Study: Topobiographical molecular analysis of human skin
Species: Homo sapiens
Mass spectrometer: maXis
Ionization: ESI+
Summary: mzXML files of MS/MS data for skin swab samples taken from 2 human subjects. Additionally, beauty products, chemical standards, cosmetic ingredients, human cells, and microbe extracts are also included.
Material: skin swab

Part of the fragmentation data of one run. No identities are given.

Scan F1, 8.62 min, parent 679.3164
strong (>30%): 365.136 337.104
medium (5-30%): 338.107 366.140 283.266 175.134 367.140 676.609
weak (<5%): 664.458 677.606 183.101 662.645 137.098 203.178

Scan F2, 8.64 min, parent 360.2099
strong (>30%): 163.075 105.033
medium (5-30%): 164.079 106.036

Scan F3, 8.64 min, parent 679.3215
strong (>30%): 365.135 337.104
medium (5-30%): 366.140 283.262 338.107 284.263
weak (<5%): 367.145 677.605

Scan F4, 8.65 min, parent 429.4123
strong (>30%): 226.961 411.366 243.128 95.085 395.366 95.050 331.293 119.082 149.058 190.059 233.114 211.156 229.001 271.245 386.296 160.097 219.197 249.177

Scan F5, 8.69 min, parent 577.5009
strong (>30%): 568.930 337.109 569.931 569.435 173.152 571.411 261.110 365.136 536.574
medium (5-30%): 356.784 117.091 115.111 338.118 231.193 298.740 371.251 262.111 272.195

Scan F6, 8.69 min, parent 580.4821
strong (>30%): 577.948 569.435 578.446 568.927 577.448 173.153 571.907 115.111 569.933 117.090
medium (5-30%): 571.414 365.134 578.958 174.156 522.998 578.654 233.181 430.307

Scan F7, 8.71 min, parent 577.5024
strong (>30%): 568.930 569.432 337.104 571.416 115.110 261.111 572.412
medium (5-30%): 231.195 214.153 173.154 536.576 365.130 269.719 233.178 569.936 270.705 571.925 301.220

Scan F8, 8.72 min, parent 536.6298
strong (>30%): 280.265 284.293 534.502 285.300 102.095 520.516 503.490 297.269 264.268 300.862 95.051 248.261 311.175
medium (5-30%): 107.085 121.104 265.166 266.187 268.264

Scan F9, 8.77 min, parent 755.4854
strong (>30%): 337.104
medium (5-30%): 338.105 365.125 283.263 442.305 661.471 183.101 233.178 396.386 687.368 737.005 250.041 495.350 243.147 351.862 441.293 443.301 475.311

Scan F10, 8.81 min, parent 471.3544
strong (>30%): 109.102 252.882 287.175 315.169 134.100 300.052 284.270 295.281 341.302 143.073 290.202 196.982 423.327 308.278 468.336 437.376

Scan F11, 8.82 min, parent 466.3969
strong (>30%): 283.262 149.060
medium (5-30%): 163.075 284.265 270.251 269.247 148.978 150.060 105.036 448.410 205.078 433.360 95.960 107.965 127.863 283.865 204.100 239.235

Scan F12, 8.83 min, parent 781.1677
strong (>30%): 365.134 471.309 337.105
medium (5-30%): 366.139 255.226 472.319 173.153 283.267 338.108 115.110 778.686
weak (<5%): 777.895 117.105 309.273

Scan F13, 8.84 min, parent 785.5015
strong (>30%): 365.136 471.304 337.102 366.139 783.568 472.311 783.068
medium (5-30%): 115.110 214.152 173.154 338.109 781.593 775.573 272.194 767.917 782.610 367.145 547.431

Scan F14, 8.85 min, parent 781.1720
strong (>30%): 365.135 366.144
medium (5-30%): 337.102 471.304 255.232 779.569 283.263 117.091 465.369 765.594 175.089 347.282 753.811 772.086 123.938 395.218 778.505 233.176

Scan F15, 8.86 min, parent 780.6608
strong (>30%): 365.135
medium (5-30%): 366.139 337.103 255.233 283.263 173.154 772.577 778.666
weak (<5%): 231.197 777.566

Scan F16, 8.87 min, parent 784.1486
strong (>30%): 365.136
medium (5-30%): 366.139 781.094 781.590 780.586 782.602 471.302 367.143 782.102
weak (<5%): 117.091 511.391 737.502 255.231

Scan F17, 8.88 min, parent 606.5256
strong (>30%): 597.948 173.155 233.172 598.453 117.093 116.115 600.430 601.444
medium (5-30%): 118.094 473.358 598.205 299.746 415.814 599.446 364.753 365.068 115.111 249.875

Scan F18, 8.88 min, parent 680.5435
strong (>30%): 365.136 337.105 663.452
medium (5-30%): 366.136 327.078 338.105 439.206 664.458 383.138 495.263 328.072 251.046 384.148 283.256 324.890 261.107 367.134 665.455

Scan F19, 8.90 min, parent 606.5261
strong (>30%): 597.955 598.455 598.953 600.430 173.153
medium (5-30%): 365.138 599.460 231.200 115.112 327.762 233.169 301.211 405.324 599.962 600.943 174.157 604.420 601.422

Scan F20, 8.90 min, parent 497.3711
strong (>30%): 494.425 195.117 150.055 161.080 221.141 166.089 262.102 337.099 123.116 356.026 351.247 451.354 479.381 239.146 311.287 429.280 481.434 495.826

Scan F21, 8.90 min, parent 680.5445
strong (>30%): 365.135 663.451 337.104
medium (5-30%): 383.140 327.077 664.455 439.204 440.204 338.107 495.262 366.139 251.053 496.271 665.453 283.262 261.110 607.390 384.142

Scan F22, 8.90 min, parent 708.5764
strong (>30%): 365.136 495.262 663.449 366.139 383.143
medium (5-30%): 439.200 327.082 664.454 307.110 496.267 384.141 708.572 363.172 269.247 440.200 706.619 385.145 570.441

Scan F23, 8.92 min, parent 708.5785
strong (>30%): 365.135 383.138 663.449 439.201 495.265
medium (5-30%): 366.140 706.623 664.459 327.079 328.078 364.172 384.141 665.467 269.250 440.206 496.264 666.462 251.046

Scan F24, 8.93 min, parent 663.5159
strong (>30%): 327.076 607.387 383.140 608.395
medium (5-30%): 439.203 251.047 551.328 440.205 609.398 328.083 273.184 384.142 173.154 117.091 495.261 661.476 269.242 377.809

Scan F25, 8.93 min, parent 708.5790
strong (>30%): 365.135 663.452 439.200 664.460 383.138 366.137 495.267
medium (5-30%): 496.265 327.076 607.389 367.136 269.247 665.454 440.210 706.613 384.141 329.078 251.044

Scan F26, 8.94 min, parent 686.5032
strong (>30%): 665.460 666.463 684.535 235.171 219.003 237.215 487.315 552.374 309.284 317.914 327.069 198.122 277.172 560.403 231.130 232.192 569.378 664.443

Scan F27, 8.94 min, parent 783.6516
strong (>30%): 365.135 781.095 780.590 366.139 781.592
medium (5-30%): 782.103 117.091 772.074 231.197 367.141 173.153 204.165 780.182 337.105 468.986 289.242
weak (<5%): 774.544 269.242

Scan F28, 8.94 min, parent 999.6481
strong (>30%): 337.103
medium (5-30%): 338.107 685.436 687.429 686.437 336.258 175.111 544.417 878.554 249.030 266.872 254.843 292.149 297.269 331.214 339.123 519.385

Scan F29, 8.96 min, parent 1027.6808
strong (>30%): 365.135
medium (5-30%): 366.139 686.443 685.428 309.281 133.084 244.094 367.138 409.915 440.204 262.966 978.637 187.970 269.872 511.400 686.310
weak (<5%): 323.222 369.259

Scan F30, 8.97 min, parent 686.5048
strong (>30%): 665.457 666.463 157.119 233.175 215.163 683.543 230.212 290.729 216.172 293.197 319.742 121.099 205.141 314.692 269.728 281.262 322.222 540.887

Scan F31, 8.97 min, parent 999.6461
strong (>30%): 337.105
medium (5-30%): 338.111 685.431 686.444 687.442 339.116

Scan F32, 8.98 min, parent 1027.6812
strong (>30%): 365.136
medium (5-30%): 366.139 685.443 686.444 982.328 495.267 664.469
weak (<5%): 394.330 521.803 365.885 366.239 523.426 271.167 367.133 1024.710 269.868 360.040 527.318

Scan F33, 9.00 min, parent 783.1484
strong (>30%): 780.592 781.096 365.137 781.597
medium (5-30%): 173.152 779.904 366.141 115.109 117.090 284.271 256.236 174.144 298.731 107.085 118.088 773.255 214.116 327.762

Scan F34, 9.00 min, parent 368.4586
strong (>30%): 366.138
medium (5-30%): 365.133 226.014 233.233 349.312 125.130 331.340 327.331

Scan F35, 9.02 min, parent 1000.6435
strong (>30%): 337.105
medium (5-30%): 338.110 685.434 814.047 361.203 647.870 687.424 961.445 176.133 157.843 298.966 589.483 685.560 997.216
weak (<5%): 686.432 339.105

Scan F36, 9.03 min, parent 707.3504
strong (>30%): 365.135 383.140 663.451 439.202
medium (5-30%): 495.267 366.136 664.464 327.082 440.200 384.137 607.396 328.082 251.044 269.246 337.115 665.454 705.599 241.201

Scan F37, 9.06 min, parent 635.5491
strong (>30%): 626.971 632.578 283.258 633.580 627.477 117.089 233.172
medium (5-30%): 633.540 339.105 284.266 173.152 298.752 321.195 301.138 615.569 632.146 135.112 549.872

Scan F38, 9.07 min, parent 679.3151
strong (>30%): 365.136 337.104
medium (5-30%): 663.454 366.142 439.205 383.139 664.456 338.107 283.259 495.264 327.083 607.388 665.457 367.142 328.082 440.199
weak (<5%): 384.141 676.609

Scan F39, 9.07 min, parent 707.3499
strong (>30%): 365.137 366.140
medium (5-30%): 663.458 383.142 327.077 495.272 439.206 496.274 664.461 440.214 357.287 367.141 382.115 665.477 201.156 310.250 226.948 323.268

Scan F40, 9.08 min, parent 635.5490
strong (>30%): 626.974 173.154 632.581 629.948 627.469 633.433 272.196 241.210 633.483 330.237 633.583
medium (5-30%): 283.262 115.112 269.716 359.265 365.135 629.456 233.177

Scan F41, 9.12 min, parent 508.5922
strong (>30%): 284.298 324.084 283.172 97.099 177.111 102.089 209.120 316.310 224.093 337.100 241.219 257.283 264.272 497.835 211.064 224.152 256.267 430.298

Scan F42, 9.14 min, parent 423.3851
strong (>30%): 337.104 195.128
medium (5-30%): 171.141 261.218 361.286 407.363 149.046 199.137 282.942 113.063 241.223 405.355 421.224 107.963 189.153 237.222 283.055 339.102

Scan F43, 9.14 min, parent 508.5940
strong (>30%): 256.259 337.109 284.291 490.475 309.286 471.137 423.336 192.945 217.088 340.399 365.129 372.222 257.265 200.196 264.257 378.230
medium (5-30%): 205.107 211.127

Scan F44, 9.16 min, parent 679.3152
strong (>30%): 365.136 337.105
medium (5-30%): 366.139 338.105 663.452 283.262 676.609
weak (<5%): 367.144

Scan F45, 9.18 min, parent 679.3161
strong (>30%): 365.134 337.105
medium (5-30%): 366.139 283.264 338.105
weak (<5%): 663.446 676.605 367.144 676.424

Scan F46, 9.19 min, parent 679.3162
strong (>30%): 365.136 337.105 366.139
medium (5-30%): 283.262 338.107 677.611 284.265 367.144
weak (<5%): 677.490 677.510

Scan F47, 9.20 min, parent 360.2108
strong (>30%): 163.075 105.034
medium (5-30%): 164.079

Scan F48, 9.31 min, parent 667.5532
strong (>30%): 664.511 665.012 665.513
medium (5-30%): 666.011 173.153 174.159 269.718 655.990 115.112 117.093 289.231 365.132 658.974 175.132 243.169 301.218 337.095
weak (<5%): 657.005

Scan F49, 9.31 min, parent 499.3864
strong (>30%): 337.100 298.285 329.017 133.088 177.092 365.130 416.190 497.367 319.007 497.324 112.086 141.113 269.872 284.190 458.346 157.119 175.013 193.186

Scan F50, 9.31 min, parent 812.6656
strong (>30%): 499.338 365.137 337.104 809.609 500.340 810.114 810.618 811.118
medium (5-30%): 809.680 234.199 366.136 173.153 231.190 283.261 289.239 469.330 117.095 669.466

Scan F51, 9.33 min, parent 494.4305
strong (>30%): 297.279 163.075 298.286
medium (5-30%): 105.032 164.078 149.060 168.040 449.383 149.021 106.040 299.286 110.064 265.966 209.136 215.072 217.083 265.163 243.939

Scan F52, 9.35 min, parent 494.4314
strong (>30%): 297.278 163.075
medium (5-30%): 298.278 105.034 133.095 149.058 194.129 242.843 457.406 115.050 149.022 164.078 256.168 286.155 299.275 259.248 337.107 479.481

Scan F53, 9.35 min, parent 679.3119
strong (>30%): 365.136 337.104
medium (5-30%): 366.139 338.106 283.263
weak (<5%): 367.143

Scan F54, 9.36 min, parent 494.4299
strong (>30%): 297.278 163.074 105.034
medium (5-30%): 298.277 164.077 193.118 451.368 210.114 145.065 163.143 221.144 284.301 79.056 158.965 323.197 154.099 105.070 121.102

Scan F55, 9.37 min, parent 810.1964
strong (>30%): 499.339 283.262 808.681
medium (5-30%): 115.113 337.101 173.151 269.718 365.135 233.180 231.196 284.264 117.093 429.284 807.534 115.076 806.080 500.348 804.556

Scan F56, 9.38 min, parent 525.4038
strong (>30%): 522.561 523.566 522.593 509.370
medium (5-30%): 337.097 250.258 306.893 509.416 479.397 253.185 410.688 507.404 209.144 522.214 125.125 181.097 197.227 233.175

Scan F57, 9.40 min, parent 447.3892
strong (>30%): 149.023
medium (5-30%): 167.035 150.027 121.027 141.162 365.139 151.027 433.196 168.036 308.198
weak (<5%): 226.957 99.119 192.940

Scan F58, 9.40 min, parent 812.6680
strong (>30%): 365.136 809.612
medium (5-30%): 366.139 810.113 810.615 173.154 283.264 367.146 117.089 811.117 810.700 809.689 115.112
weak (<5%): 284.269

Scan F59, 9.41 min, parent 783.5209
strong (>30%): 337.104 338.107
medium (5-30%): 469.326 255.229 780.655
weak (<5%): 339.110 470.324

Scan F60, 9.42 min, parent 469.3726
strong (>30%): 188.096 329.108 282.273 261.112 249.897 431.310 277.924 158.964 301.978 337.098 329.161 216.921

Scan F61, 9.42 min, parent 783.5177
strong (>30%): 337.105
medium (5-30%): 338.105 255.229 781.669 365.136 469.327 780.672 439.379 780.651 184.889 422.294 280.179 531.404
weak (<5%): 225.166 663.998 781.388 101.059 105.074

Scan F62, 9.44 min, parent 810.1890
strong (>30%): 283.264 808.688 284.265 365.133 807.673 175.132 801.587 173.152 115.113 157.123 807.587 117.092
medium (5-30%): 806.662 808.123 808.608 366.142 801.096 802.114

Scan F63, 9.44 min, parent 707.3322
strong (>30%): 365.136 366.140

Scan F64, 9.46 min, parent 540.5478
strong (>30%): 522.488 504.475 250.254 211.133 505.477 238.254
medium (5-30%): 523.489 233.229 193.117 495.395 493.478 365.121 185.133 131.089 359.245 259.076 492.475 257.245

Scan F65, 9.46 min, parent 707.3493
strong (>30%): 365.136
medium (5-30%): 366.139 704.614 367.141 117.090 206.130 310.296 365.319 637.352
weak (<5%): 178.166 187.146 283.206 309.274 454.880 501.383 589.566 663.439 674.615

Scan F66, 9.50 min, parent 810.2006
strong (>30%): 808.690 283.261 175.131 145.123 309.286
medium (5-30%): 117.088 115.112 281.241 284.268 365.135 807.673 508.370 99.082 249.739 125.097 173.153 185.133 227.199

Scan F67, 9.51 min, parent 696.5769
strong (>30%): 693.530 694.032 694.533
medium (5-30%): 695.030 173.153 685.018 381.107 685.522 696.581 686.529 693.464 163.145 693.429 117.092 115.110 231.195 353.080 289.239

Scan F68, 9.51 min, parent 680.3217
strong (>30%): 365.136 337.105 366.139
medium (5-30%): 338.108 367.144 339.111
weak (<5%): 117.085

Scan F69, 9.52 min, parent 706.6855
strong (>30%): 365.136
medium (5-30%): 366.138 283.262
weak (<5%): 703.621 367.140

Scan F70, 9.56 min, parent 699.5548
strong (>30%): 696.509 696.009 697.008
medium (5-30%): 697.524 309.277
weak (<5%): 371.246 695.876 698.013 173.152

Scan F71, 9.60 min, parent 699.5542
strong (>30%): 696.509 696.006 697.010
medium (5-30%): 697.516 698.007 283.266 243.174 687.995 695.548 309.272 697.612 688.489 215.165 695.716 696.892 115.075 699.555
weak (<5%): 163.076

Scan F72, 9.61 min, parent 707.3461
strong (>30%): 365.136 366.138
medium (5-30%): 309.277 704.596 704.635 705.605 232.208 308.159 163.161 705.508 347.238 705.455
weak (<5%): 337.104 423.332 173.153 367.143 398.352 236.044

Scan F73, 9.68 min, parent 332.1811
strong (>30%): 149.059
medium (5-30%): 105.033 150.063

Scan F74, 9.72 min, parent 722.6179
strong (>30%): 283.263 720.634 284.265 719.626 381.104 719.482 720.545 365.133
medium (5-30%): 281.247 233.175 173.155 356.777 149.129 707.331 715.026 720.873 115.110 206.045
